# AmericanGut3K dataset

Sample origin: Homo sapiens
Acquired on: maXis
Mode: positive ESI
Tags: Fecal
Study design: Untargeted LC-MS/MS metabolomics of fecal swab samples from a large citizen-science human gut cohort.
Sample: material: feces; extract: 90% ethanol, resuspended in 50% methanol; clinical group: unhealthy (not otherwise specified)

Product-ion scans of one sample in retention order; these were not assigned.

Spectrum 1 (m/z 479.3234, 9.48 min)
below 4%: 124.939, 133.078, 182.064, 199.164, 268.099, 268.172, 312.140, 379.909, 432.328, 436.357, 476.420, 477.290. 4-15%: 116.994, 311.135. 15-50%: 267.171, 435.364. above 50% of base peak: 98.984, 479.326.

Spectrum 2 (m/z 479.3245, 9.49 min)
below 4%: 124.935, 200.111, 206.091, 245.138, 431.347, 446.337, 476.410, 477.410. 4-15%: 116.994, 311.133, 312.146, 436.362. 15-50%: 267.173, 435.359. above 50% of base peak: 98.983, 479.325.

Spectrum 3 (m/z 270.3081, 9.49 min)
15-50%: 145.088, 214.099, 235.136. above 50% of base peak: 85.103, 230.139, 231.118.

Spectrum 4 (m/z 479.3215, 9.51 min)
below 4%: 283.159, 311.132, 432.361, 477.336. 4-15%: 116.993, 124.936, 267.173, 436.361. 15-50%: 435.362. above 50% of base peak: 98.984, 479.322.

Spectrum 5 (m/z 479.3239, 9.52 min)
below 4%: 80.975, 116.975, 142.951, 154.947, 239.151, 311.271, 353.342, 407.348, 477.307. 4-15%: 98.960, 116.994, 124.938, 311.126, 435.359, 436.362. 15-50%: 267.176. above 50% of base peak: 98.983, 479.324.

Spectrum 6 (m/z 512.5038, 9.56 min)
4-15%: 95.082, 123.117, 130.946, 142.939, 211.203, 242.247, 248.051, 253.270, 327.201, 494.151, 510.404. 15-50%: 228.235, 256.260, 270.281, 284.297, 495.497. above 50% of base peak: 494.494, 512.510.

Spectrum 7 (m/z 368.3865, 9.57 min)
4-15%: 100.077, 102.089, 150.132, 167.138, 233.223, 243.106, 287.285, 310.252, 324.336, 352.365. 15-50%: 366.407. above 50% of base peak: 368.390.

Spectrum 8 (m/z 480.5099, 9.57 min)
4-15%: 99.081, 100.988, 116.985, 124.073, 141.163, 228.232, 268.182, 284.165, 312.126, 343.067, 476.546, 477.386, 478.070, 478.485, 478.526. 15-50%: 311.136. above 50% of base peak: 98.983, 480.517.

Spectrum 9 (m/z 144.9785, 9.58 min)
15-50%: 104.043, 129.029, 131.961. above 50% of base peak: 121.964.

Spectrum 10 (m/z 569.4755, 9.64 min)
4-15%: 98.974, 135.097, 254.278, 302.307, 372.102, 408.327, 516.516, 535.523, 553.592, 566.568, 567.469. 15-50%: 266.282, 284.295, 285.300, 534.527, 553.539. above 50% of base peak: 552.534, 569.478.

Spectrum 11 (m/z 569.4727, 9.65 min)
4-15%: 233.233, 254.285, 267.289, 280.302, 387.206, 565.382, 566.403. 15-50%: 83.086, 266.283, 268.257, 282.281, 284.291, 534.522, 553.545, 566.560, 567.462. above 50% of base peak: 552.535, 569.477.

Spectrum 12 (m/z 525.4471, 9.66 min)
below 4%: 365.022, 496.244, 522.303. 4-15%: 171.018, 229.036, 236.228, 265.256, 283.266, 330.262, 469.393, 488.484, 509.389, 522.493. 15-50%: 250.248, 264.269, 506.497, 522.598. above 50% of base peak: 525.447.

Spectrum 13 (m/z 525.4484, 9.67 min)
below 4%: 191.103, 241.201, 265.277, 266.285, 268.253, 300.261, 398.992. 4-15%: 182.151, 245.155, 250.245, 298.267, 473.447, 506.496, 508.510, 509.509, 522.598, 523.269. above 50% of base peak: 525.446.

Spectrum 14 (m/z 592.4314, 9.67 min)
4-15%: 87.042, 159.150, 177.091, 177.125, 188.059, 202.095, 255.099, 312.313, 363.303, 444.385, 529.428, 532.431, 534.493, 571.535, 573.549, 589.550, 590.619. above 50% of base peak: 592.437.

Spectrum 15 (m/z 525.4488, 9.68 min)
4-15%: 165.090, 187.112, 204.161, 229.030, 250.254, 256.267, 264.262, 270.286, 284.296, 399.368, 481.798, 506.451, 506.505, 508.508, 509.506, 522.604, 523.596. above 50% of base peak: 525.449.

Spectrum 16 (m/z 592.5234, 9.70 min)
4-15%: 98.980, 116.967, 124.086, 190.086, 207.101, 251.105, 263.082, 265.270, 267.949, 280.138, 376.886, 424.433, 576.687, 589.386, 589.430, 590.440. 15-50%: 326.137. above 50% of base peak: 592.532.

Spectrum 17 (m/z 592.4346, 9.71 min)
4-15%: 151.075, 175.076, 188.086, 309.325, 311.117, 378.405, 388.045, 431.507, 542.745, 546.401, 574.338, 589.360, 589.399, 589.458, 589.559. 15-50%: 85.101, 280.133. above 50% of base peak: 592.436.

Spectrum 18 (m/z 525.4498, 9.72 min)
4-15%: 98.985, 134.098, 167.070, 189.072, 195.110, 199.147, 233.124, 239.145, 266.281, 267.178, 270.279, 284.288, 318.286, 402.448, 444.461, 482.987, 522.595. above 50% of base peak: 525.444.

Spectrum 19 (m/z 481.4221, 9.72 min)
below 4%: 201.120, 479.451. 4-15%: 98.980, 115.058, 124.938, 151.855, 169.062, 173.124, 217.197, 267.174, 297.078, 311.131, 413.214, 449.346, 479.227, 479.255. 15-50%: 481.420. above 50% of base peak: 479.322.

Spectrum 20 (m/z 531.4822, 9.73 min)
4-15%: 163.112, 165.081, 189.092, 207.104, 221.115, 247.135, 431.381, 432.387, 459.227, 511.410, 528.361, 529.325, 529.424, 529.560. 15-50%: 101.068, 473.399, 529.366. above 50% of base peak: 531.486.

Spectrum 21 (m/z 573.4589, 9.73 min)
4-15%: 97.102, 120.079, 263.125, 266.262, 372.221, 389.895, 431.381, 473.396, 534.538, 535.520, 553.507, 571.329. 15-50%: 284.287, 552.527, 553.556, 571.415, 571.553. above 50% of base peak: 570.544.

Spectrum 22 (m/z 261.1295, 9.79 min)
4-15%: 126.027, 199.155, 217.033, 218.129. above 50% of base peak: 261.133.

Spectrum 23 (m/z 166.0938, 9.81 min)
below 4%: 123.090, 126.074, 137.091, 139.086, 149.093. 4-15%: 125.072. above 50% of base peak: 124.086, 166.098.

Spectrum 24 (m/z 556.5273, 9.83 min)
4-15%: 125.080, 252.270, 285.290, 302.297, 520.510, 535.518, 540.530, 541.807, 553.348. 15-50%: 266.282, 270.276, 284.295, 539.518, 553.544, 554.375, 554.419. above 50% of base peak: 538.519, 556.532.

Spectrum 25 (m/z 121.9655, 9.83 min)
15-50%: 121.076, 122.055. above 50% of base peak: 121.967.

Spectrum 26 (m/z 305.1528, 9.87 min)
below 4%: 244.116, 288.135, 290.119. 4-15%: 80.948, 90.976, 91.048, 168.037, 212.238, 303.103. above 50% of base peak: 305.157.

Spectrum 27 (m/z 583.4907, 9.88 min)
below 4%: 83.049, 139.070, 139.100, 233.134, 457.368, 549.538, 580.330. 4-15%: 87.042, 113.129, 233.170, 283.269, 298.308, 472.379, 519.251, 566.560, 581.281, 581.455. above 50% of base peak: 583.491.

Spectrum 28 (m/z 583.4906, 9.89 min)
below 4%: 88.979, 149.063, 165.093, 170.200, 515.342, 520.313, 533.276, 548.421, 580.556, 581.234. 4-15%: 175.147, 280.298, 298.311, 299.312, 480.818, 566.555, 581.519. above 50% of base peak: 583.489.

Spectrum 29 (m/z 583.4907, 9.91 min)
below 4%: 117.064, 148.046, 150.103, 233.230, 264.259, 268.301, 280.300, 322.312, 490.232, 502.047, 506.789, 548.539, 581.423, 581.464. 4-15%: 298.311, 567.547. 15-50%: 566.554. above 50% of base peak: 583.489.

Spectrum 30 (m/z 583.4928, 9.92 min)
below 4%: 100.076, 109.101, 268.298, 273.174, 281.317, 324.291, 471.875, 485.706, 520.504, 580.479, 581.441, 581.484. 4-15%: 280.296, 298.310, 548.542, 566.547, 567.541. above 50% of base peak: 583.490.

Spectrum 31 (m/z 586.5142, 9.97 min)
4-15%: 137.132, 178.119, 270.281, 289.248, 293.044, 298.320, 300.311, 399.367, 479.327, 526.419, 541.463, 549.511, 583.249, 584.448. 15-50%: 566.563, 584.503, 584.567. above 50% of base peak: 583.492.

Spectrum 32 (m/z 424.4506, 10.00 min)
4-15%: 158.967, 194.187, 200.198, 201.200, 282.137, 290.167, 362.240, 371.161, 379.318. 15-50%: 422.224. above 50% of base peak: 424.453.

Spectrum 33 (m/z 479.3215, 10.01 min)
below 4%: 112.104, 116.993, 123.116, 167.078, 245.126, 323.983, 340.982, 347.160, 362.421, 424.208, 431.286, 439.320, 476.315. 4-15%: 98.983, 124.939, 267.181, 311.141. above 50% of base peak: 479.324.

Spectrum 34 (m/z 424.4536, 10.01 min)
4-15%: 90.980, 121.063, 127.036, 173.161, 200.205, 205.119, 228.234, 255.051, 281.173, 283.112, 284.290, 334.959, 355.146, 364.215, 383.402, 388.152, 422.227. above 50% of base peak: 424.455.

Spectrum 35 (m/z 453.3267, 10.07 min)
4-15%: 79.054, 80.945, 103.012, 187.011, 188.038, 287.056, 352.136, 382.988, 391.211, 392.953, 393.060, 398.209, 426.421, 426.800, 451.227, 451.726. above 50% of base peak: 187.036, 453.332.

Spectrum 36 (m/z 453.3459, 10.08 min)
4-15%: 95.085, 98.982, 205.030, 294.133, 323.148, 391.220, 393.215, 451.199. above 50% of base peak: 187.035.

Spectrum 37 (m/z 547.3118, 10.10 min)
4-15%: 113.035, 165.163, 171.022, 264.264, 336.950, 377.349, 380.247, 441.388, 477.693, 497.322, 544.406, 545.361, 545.394, 545.509, 547.307. 15-50%: 282.278, 480.327. above 50% of base peak: 479.325.

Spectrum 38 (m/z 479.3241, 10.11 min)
below 4%: 124.935, 184.884, 255.155, 255.845, 268.172, 276.049, 388.396, 410.999, 431.057, 433.374, 451.985, 461.466, 476.390, 477.294. 4-15%: 98.982, 311.140, 435.377. above 50% of base peak: 479.324.

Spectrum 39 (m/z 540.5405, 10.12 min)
4-15%: 82.948, 187.078, 299.302, 479.312, 498.286, 521.512, 537.535, 538.282, 538.538. 15-50%: 256.261, 270.282, 282.282, 284.293, 302.317, 520.512, 523.524. above 50% of base peak: 522.524, 540.533.

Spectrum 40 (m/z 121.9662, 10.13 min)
4-15%: 95.057. above 50% of base peak: 121.966.

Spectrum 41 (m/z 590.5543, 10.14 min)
4-15%: 233.850, 265.277, 268.312, 310.307, 333.328, 339.338, 464.945, 588.879, 588.940. 15-50%: 282.274, 292.306, 573.544, 587.417, 588.433, 588.552. above 50% of base peak: 264.267, 572.540, 587.545.

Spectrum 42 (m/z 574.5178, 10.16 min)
15-50%: 153.124, 176.984, 292.155, 351.286, 398.039, 449.350, 559.400, 571.607, 572.457, 572.984. above 50% of base peak: 195.126, 264.270, 439.091, 508.373, 556.558, 571.413, 572.532, 572.583.

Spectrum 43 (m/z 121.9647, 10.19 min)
4-15%: 122.066. 15-50%: 122.094. above 50% of base peak: 121.964.

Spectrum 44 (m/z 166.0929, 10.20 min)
4-15%: 84.035, 123.079, 125.091, 148.089. above 50% of base peak: 124.086.

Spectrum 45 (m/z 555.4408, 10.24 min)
4-15%: 95.086, 117.090, 177.076, 182.959, 252.265, 261.173, 265.264, 282.278, 516.512, 552.300, 553.376. 15-50%: 278.283, 327.230, 534.524, 535.537, 553.276, 555.441. above 50% of base peak: 264.266.

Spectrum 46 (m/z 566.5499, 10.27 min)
4-15%: 81.069, 142.124, 254.291, 266.281, 266.857, 282.276, 283.291, 300.299, 479.330, 487.261, 550.544, 563.524, 564.322. 15-50%: 284.298, 302.307, 549.544. above 50% of base peak: 548.541, 566.554.

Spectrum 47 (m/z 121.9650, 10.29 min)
4-15%: 122.058. 15-50%: 122.098. above 50% of base peak: 121.965.

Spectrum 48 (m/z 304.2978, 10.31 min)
4-15%: 147.015, 170.031, 185.056, 213.089, 215.002, 246.136, 285.291. 15-50%: 104.008, 150.097, 168.041, 175.100, 189.126, 190.015, 212.231, 229.022, 302.262, 302.303. above 50% of base peak: 304.296.

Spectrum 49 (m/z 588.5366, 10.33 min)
4-15%: 152.081, 165.077, 172.071, 201.086, 311.117, 335.954, 349.119, 479.314, 528.389, 543.359, 556.539, 580.502, 586.409. 15-50%: 585.410, 585.501, 585.523, 586.497. above 50% of base peak: 588.533.

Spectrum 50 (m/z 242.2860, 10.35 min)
below 4%: 99.095, 173.071, 175.027, 225.083. 15-50%: 85.100. above 50% of base peak: 242.284.

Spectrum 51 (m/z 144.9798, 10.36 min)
below 4%: 85.038. 4-15%: 123.965. 15-50%: 131.961, 144.981. above 50% of base peak: 121.965.

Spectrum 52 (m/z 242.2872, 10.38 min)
below 4%: 144.079. 4-15%: 85.099, 207.952. above 50% of base peak: 242.284.

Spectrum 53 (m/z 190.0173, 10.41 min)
4-15%: 87.959, 104.045, 107.057, 122.018, 125.072, 147.994, 148.082, 150.052, 151.059, 163.103, 172.035, 176.064. 15-50%: 147.013. above 50% of base peak: 104.007.

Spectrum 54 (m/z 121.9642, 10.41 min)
4-15%: 108.947. above 50% of base peak: 121.964.

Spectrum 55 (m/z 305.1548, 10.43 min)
4-15%: 82.945, 91.052, 212.237, 213.242, 218.086, 303.145, 303.309. 15-50%: 168.034, 190.016. above 50% of base peak: 305.155.

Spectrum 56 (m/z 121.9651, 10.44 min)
4-15%: 103.955. above 50% of base peak: 121.966.

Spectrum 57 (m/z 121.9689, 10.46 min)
4-15%: 122.059, 122.089. above 50% of base peak: 121.966.

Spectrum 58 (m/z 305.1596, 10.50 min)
4-15%: 87.975, 91.051, 104.005, 155.962, 156.965, 168.039, 170.027, 264.115, 303.149. 15-50%: 190.018, 212.237. above 50% of base peak: 305.158.
